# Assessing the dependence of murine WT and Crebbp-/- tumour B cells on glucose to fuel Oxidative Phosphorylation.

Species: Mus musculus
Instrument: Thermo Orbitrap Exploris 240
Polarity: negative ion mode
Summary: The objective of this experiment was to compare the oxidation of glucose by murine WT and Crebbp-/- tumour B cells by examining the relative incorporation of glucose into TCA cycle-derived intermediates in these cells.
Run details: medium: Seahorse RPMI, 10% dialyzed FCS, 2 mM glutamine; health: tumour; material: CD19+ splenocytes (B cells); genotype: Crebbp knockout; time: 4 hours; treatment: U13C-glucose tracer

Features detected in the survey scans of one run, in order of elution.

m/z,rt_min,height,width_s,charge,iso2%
609.268,6.83,7.2e4,9,-,-
368.046,6.83,6.9e4,13,-,-
447.020,6.83,4.3e4,11,-,-
420.161,6.83,4.1e4,6,-,-
425.223,6.83,3.9e4,11,-,-
155.044,6.83,3.8e4,54,-,-
209.074,6.84,2.7e5,9,-,-
357.197,6.84,2.1e5,10,-,-
74.025,6.84,1.9e5,107,-,-
290.069,6.84,9.3e4,12,-,-
250.088,6.84,8.0e4,11,-,-
189.096,6.84,7.9e4,8,-,-
631.250,6.84,7.1e4,8,-,-
376.135,6.84,5.6e4,15,-,-
398.117,6.84,4.8e4,11,-,-
392.159,6.84,3.7e4,16,-,-
126.905,6.86,9.3e4,99,-,-
184.082,6.86,6.8e4,11,-,-
165.058,6.87,1.0e5,6,-,-
187.097,6.87,6.7e4,17,-,-
249.066,6.87,6.6e4,9,-,-
243.049,6.87,4.7e4,8,-,-
178.072,6.87,4.7e4,15,-,-
306.150,6.87,4.3e4,8,-,-
129.019,6.89,6.9e5,19,-,-
112.988,6.89,4.3e4,41,-,-
298.914,6.92,5.8e4,31,-,-
127.076,6.92,4.9e4,110,-,-
189.140,6.92,3.7e4,91,-,-
632.256,6.93,1.5e5,31,-,-
225.077,6.93,3.9e4,91,-,-
355.098,6.95,3.4e5,30,-,-
74.025,6.95,1.6e5,11,-,-
505.151,6.95,5.8e4,28,-,-
220.936,6.95,3.9e4,30,-,-
421.168,6.96,1.7e5,34,-,-
395.090,6.96,7.0e4,21,-,-
527.133,6.96,6.0e4,21,-,-
351.177,6.96,5.0e4,10,-,-
240.143,6.96,4.6e4,37,-,-
